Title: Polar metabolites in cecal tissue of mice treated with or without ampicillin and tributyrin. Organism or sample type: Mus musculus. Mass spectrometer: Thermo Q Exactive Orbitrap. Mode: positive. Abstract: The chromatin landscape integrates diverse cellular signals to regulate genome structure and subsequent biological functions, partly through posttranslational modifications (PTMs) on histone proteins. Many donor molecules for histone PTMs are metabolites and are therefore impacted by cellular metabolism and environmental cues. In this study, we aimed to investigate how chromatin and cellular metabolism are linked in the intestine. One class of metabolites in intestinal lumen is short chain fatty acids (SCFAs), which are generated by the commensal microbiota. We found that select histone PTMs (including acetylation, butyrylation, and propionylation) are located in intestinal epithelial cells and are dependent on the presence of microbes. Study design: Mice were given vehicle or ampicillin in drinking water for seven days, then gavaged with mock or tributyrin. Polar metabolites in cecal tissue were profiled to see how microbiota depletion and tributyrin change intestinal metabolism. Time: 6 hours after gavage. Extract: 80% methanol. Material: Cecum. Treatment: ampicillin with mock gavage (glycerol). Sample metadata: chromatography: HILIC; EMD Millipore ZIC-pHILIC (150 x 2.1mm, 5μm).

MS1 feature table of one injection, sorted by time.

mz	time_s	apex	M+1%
864.572	114	2.0e5	42
827.522	114	1.8e5	39
445.271	114	1.8e5	30
652.537	114	1.6e5	-
853.536	114	1.5e5	-
808.584	114	1.5e5	54
741.526	114	1.3e5	-
841.500	114	1.3e5	61
809.544	114	1.2e5	-
778.539	114	1.2e5	-
832.582	114	1.1e5	51
806.567	114	1.0e5	-
787.527	114	9.7e4	-
726.543	114	9.7e4	-
502.341	114	9.3e4	-
526.410	114	9.2e4	-
728.559	114	9.1e4	-
706.537	114	8.3e4	-
563.539	114	8.0e4	-
737.547	114	7.9e4	-
866.534	114	7.6e4	-
825.613	114	7.6e4	-
799.491	114	7.4e4	-
607.509	114	6.7e4	-
714.587	114	6.5e4	-
794.501	114	6.2e4	-
690.507	114	6.1e4	-
776.522	114	6.1e4	-
687.531	114	5.9e4	-
739.562	114	5.2e4	-
654.553	114	5.2e4	-
713.546	114	4.8e4	-
361.274	116	2.7e5	25
387.289	116	2.3e5	32
359.258	116	7.7e4	24
389.305	116	6.4e4	30
625.519	116	5.7e5	45
600.506	116	5.2e5	-
812.541	116	5.2e5	39
862.558	116	4.9e5	45
623.504	116	4.6e5	45
512.277	116	4.4e5	29
813.577	116	4.2e5	34
825.506	116	3.7e5	39
789.577	116	3.4e5	-
785.510	116	2.8e5	51
488.325	116	2.7e5	-
789.545	116	2.2e5	-
845.531	116	2.1e5	42
532.352	116	1.9e5	25
777.506	116	1.8e5	66
774.535	116	1.8e5	-
787.561	116	1.7e5	-
440.268	116	1.6e5	-
536.278	116	1.5e5	-
583.509	116	1.5e5	-
490.293	116	1.4e5	-
799.597	116	1.2e5	-
761.544	116	1.2e5	-
850.623	116	1.2e5	-
756.633	116	1.2e5	-
791.591	116	1.1e5	-
521.266	116	1.1e5	36
444.299	116	1.0e5	-
852.641	116	1.0e5	-
763.559	116	9.9e4	-
510.262	116	8.7e4	-
694.537	116	8.6e4	-
546.367	116	8.5e4	-
441.240	116	7.0e4	-
799.644	116	6.8e4	-
526.293	116	5.6e4	-
818.533	116	5.2e4	-
363.290	117	9.7e4	30
72.044	117	7.2e4	-
416.267	117	6.6e4	-
649.520	118	3.7e5	34
816.575	118	3.5e5	42
460.294	118	3.1e5	-
814.555	118	2.6e5	-
561.524	118	1.7e5	-
755.521	118	1.2e5	-
505.324	118	1.2e5	-
842.582	118	1.0e5	-
748.490	118	9.3e4	-
119.085	119	1.1e5	-
788.542	120	4.8e5	-
747.516	120	4.3e5	-
591.534	120	4.1e5	46
771.516	120	2.4e5	-
563.503	120	1.9e5	-
72.969	121	7.4e4	-
221.117	121	6.7e4	-
573.488	121	4.4e5	-
832.240	121	3.8e5	-
702.214	121	2.9e5	-
834.240	121	2.7e5	-
682.364	121	2.2e5	-
149.023	123	4.8e5	-
277.180	123	3.7e5	22
259.169	123	2.2e5	20
371.316	123	1.1e5	-
311.258	123	8.8e4	-
300.199	123	6.0e4	-
367.336	123	5.4e4	-
379.239	123	4.5e4	-
631.494	123	6.1e5	-
549.488	123	5.8e5	-
642.532	123	5.3e5	-
706.598	123	4.7e5	53
610.184	123	4.5e5	64
593.514	123	4.3e5	-
679.570	123	4.3e5	-
828.649	123	4.3e5	44
504.320	123	4.2e5	-
447.347	123	4.1e5	-
536.165	123	3.8e5	-
607.492	123	3.7e5	-
678.566	123	3.4e5	-
669.332	123	3.1e5	-
684.558	123	2.7e5	-
625.540	123	2.7e5	-
731.415	123	2.7e5	-
527.301	123	2.6e5	-
597.488	123	2.6e5	-
675.353	123	2.1e5	-
629.479	123	2.0e5	-
776.232	123	1.8e5	-
135.080	125	4.1e5	-
341.305	125	2.2e5	34
107.085	125	1.8e5	-
366.373	125	1.5e5	-
120.088	125	1.3e5	-
279.159	125	1.2e5	-
383.330	125	1.2e5	-
323.258	125	7.4e4	-
197.081	125	6.9e4	-
364.342	125	6.2e4	-
216.159	125	5.8e4	-
245.175	125	5.0e4	-
167.034	125	4.9e4	-
358.204	125	4.8e4	-
536.504	125	6.0e5	-
581.242	125	5.9e5	-
548.504	125	5.6e5	-
650.538	125	5.2e5	-
690.457	125	5.2e5	-
656.582	125	5.0e5	57
591.499	125	4.8e5	43
608.473	125	4.7e5	-
686.358	125	4.6e5	-
496.421	125	4.6e5	-
518.493	125	4.4e5	-
696.525	125	4.1e5	-
643.532	125	4.1e5	-
646.613	125	3.9e5	-
599.287	125	3.8e5	-
632.524	125	3.8e5	-
547.269	125	3.7e5	-
485.290	125	3.6e5	-
645.544	125	3.6e5	-
584.472	125	3.6e5	-
613.483	125	3.5e5	-
537.379	125	3.5e5	-
540.446	125	3.4e5	-
614.483	125	3.4e5	-
491.374	125	3.3e5	-
565.248	125	3.2e5	-
589.483	125	3.2e5	-
467.373	125	3.1e5	-
588.394	125	3.0e5	-
599.389	125	2.8e5	-
605.477	125	2.8e5	-
510.436	125	2.7e5	-
554.462	125	2.5e5	-
792.630	125	2.4e5	-
641.516	125	2.3e5	-
528.427	125	2.1e5	-
502.410	125	2.0e5	-
471.238	125	2.0e5	-
438.379	125	1.8e5	-
359.316	126	6.1e5	27
209.154	126	5.9e5	15
310.310	126	5.7e5	18
358.278	126	4.4e5	34
354.337	126	4.3e5	-
313.274	126	4.1e5	20
356.262	126	4.0e5	28
208.170	126	4.0e5	21
198.185	126	3.8e5	12
72.970	126	3.3e5	-
415.341	126	3.0e5	22
191.143	126	2.9e5	-
360.269	126	2.4e5	-
173.133	126	2.4e5	15
209.177	126	2.4e5	-
57.069	126	2.3e5	-
430.390	126	2.0e5	-
429.373	126	1.7e5	-
254.211	126	1.6e5	-
163.148	126	1.5e5	-
424.364	126	1.4e5	-
81.070	126	1.4e5	-
334.310	126	1.4e5	-
57.070	126	1.3e5	-
368.315	126	1.3e5	-
227.164	126	1.2e5	-
399.251	126	1.2e5	-
336.311	126	1.2e5	-
263.128	126	1.1e5	-
355.369	126	1.1e5	-
380.337	126	1.1e5	-
98.060	126	9.1e4	-
198.149	126	8.8e4	-
149.133	126	8.7e4	-
419.316	126	8.2e4	-
181.159	126	7.9e4	-
71.086	126	7.6e4	-
385.346	126	7.3e4	-
427.357	126	7.3e4	-
105.070	126	7.3e4	-
291.194	126	7.2e4	-
416.374	126	6.7e4	-
170.154	126	6.6e4	-
436.282	126	6.5e4	-
272.222	126	6.3e4	-
350.327	126	6.1e4	-
361.200	126	6.0e4	-
133.101	126	5.9e4	-
192.151	126	5.8e4	-
428.338	126	5.6e4	-
175.148	126	5.3e4	-
413.196	126	5.1e4	-
205.086	126	5.1e4	-
55.054	126	5.0e4	-
420.331	126	4.5e4	-
651.536	127	6.0e5	-
600.467	127	4.8e5	-
576.411	127	4.8e5	-
504.426	127	4.6e5	-
532.384	127	4.4e5	-
464.197	127	4.1e5	-
542.207	127	4.0e5	-
532.457	127	3.7e5	-
570.420	127	3.7e5	-
526.431	127	3.4e5	-
570.456	127	3.4e5	-
482.405	127	3.3e5	-
564.447	127	3.3e5	-
564.296	127	2.8e5	-
616.462	127	2.8e5	-
466.410	127	2.5e5	-
728.586	127	2.4e5	-
620.436	127	2.2e5	-
633.427	127	2.1e5	-
334.253	128	4.2e5	24
136.062	128	3.2e5	-
414.216	128	2.5e5	-
398.241	128	2.4e5	-
313.143	128	2.1e5	33
414.322	128	1.8e5	39
370.295	128	1.5e5	-
433.353	128	1.2e5	-
326.305	128	1.2e5	-
316.230	128	1.1e5	-
165.076	128	1.0e5	-
421.317	128	1.0e5	-
388.341	128	9.6e4	-
348.202	128	7.4e4	-
386.327	128	7.3e4	-
328.321	128	6.8e4	-
418.352	128	6.4e4	-
414.228	128	6.3e4	-
409.281	128	6.3e4	-
408.369	128	6.2e4	-
354.246	128	6.0e4	-
392.254	128	6.0e4	-
383.316	128	6.0e4	-
426.343	128	5.7e4	-
199.193	128	5.2e4	-
118.065	128	5.0e4	-
779.577	128	5.5e5	-
841.646	128	4.5e5	-
644.493	128	4.4e5	-
452.395	128	4.1e5	-
571.427	128	3.4e5	-
525.179	128	3.4e5	-
798.532	128	3.1e5	-
526.395	128	3.0e5	-
804.588	128	2.5e5	-
484.384	128	2.4e5	-
560.380	128	2.0e5	-
405.321	130	4.7e5	23
327.253	130	3.8e5	24
397.201	130	3.8e5	29
295.118	130	3.1e5	-
299.149	130	1.7e5	-
91.054	130	1.5e5	-
133.065	130	1.3e5	-
282.279	130	1.3e5	-
437.194	130	1.2e5	-
136.084	130	1.2e5	-
371.279	130	1.1e5	-
355.340	130	9.3e4	-
223.064	130	8.2e4	-
386.209	130	7.9e4	-
369.182	130	6.9e4	-
275.258	130	6.5e4	-
343.154	130	6.0e4	-
411.251	130	5.6e4	-
372.348	130	5.3e4	-
224.164	130	5.2e4	-
111.044	130	4.7e4	-
101.005	130	4.6e4	-
866.659	130	5.2e5	-
861.617	130	4.8e5	-
460.269	130	4.4e5	-
773.530	130	3.5e5	-
468.405	130	2.8e5	-
542.426	130	2.5e5	-
357.300	132	5.7e5	26
375.311	132	4.3e5	-
353.269	132	3.9e5	25
362.290	132	3.5e5	20
72.970	132	3.0e5	-
404.220	132	3.0e5	24
369.263	132	2.4e5	32
345.264	132	2.3e5	28
351.253	132	1.6e5	31
324.290	132	1.4e5	-
304.176	132	1.4e5	-
299.258	132	1.3e5	-
392.338	132	1.2e5	-
294.243	132	1.1e5	-
308.295	132	1.1e5	25
249.206	132	1.0e5	-
370.332	132	9.5e4	-
298.274	132	9.0e4	-
300.290	132	8.5e4	-
147.065	132	7.7e4	-
242.186	132	7.5e4	-
395.277	132	7.1e4	-
129.054	132	6.9e4	-
341.269	132	5.2e4	-
321.242	132	5.0e4	-
281.248	132	4.9e4	-
302.215	132	4.8e4	-
105.074	132	4.7e4	-
781.591	132	5.6e5	-
828.551	132	3.5e5	-
404.300	133	2.3e5	-
296.258	133	1.6e5	-
297.242	133	1.5e5	-
772.529	134	6.0e5	-
823.603	134	4.9e5	-
280.263	135	1.4e5	23
316.285	135	7.7e4	-
278.248	135	7.3e4	-
738.506	135	5.8e5	-
855.572	135	4.7e5	-
820.584	135	4.5e5	77
823.639	135	4.2e5	-
741.559	135	3.2e5	-
867.664	135	2.7e5	-
316.212	137	2.1e5	-
329.269	137	1.7e5	-
271.227	137	1.1e5	-
347.279	137	8.9e4	-
115.112	137	6.8e4	-
367.247	137	4.8e4	-
738.541	137	5.0e5	-
824.613	137	4.4e5	-
824.650	137	4.2e5	-
746.514	137	2.7e5	-
191.164	139	3.2e5	-
192.138	139	1.3e5	-
183.078	139	1.1e5	-
235.154	139	1.1e5	-
252.181	139	4.7e4	-
256.227	140	1.5e5	-
72.970	140	1.1e5	-
228.171	140	1.0e5	-
243.183	140	9.0e4	-
299.162	140	6.1e4	-
256.154	140	5.9e4	-
233.138	140	5.4e4	-
309.227	140	5.3e4	-
714.541	141	2.2e5	-
113.060	142	5.3e5	-
219.123	142	4.1e5	11
236.149	142	3.1e5	-
207.159	142	3.0e5	-
184.073	142	2.3e5	-
280.175	142	2.3e5	-
263.149	142	1.6e5	-
158.154	142	1.5e5	-
269.174	142	1.2e5	-
234.185	142	1.1e5	-
288.181	142	7.8e4	-
336.158	142	7.1e4	-
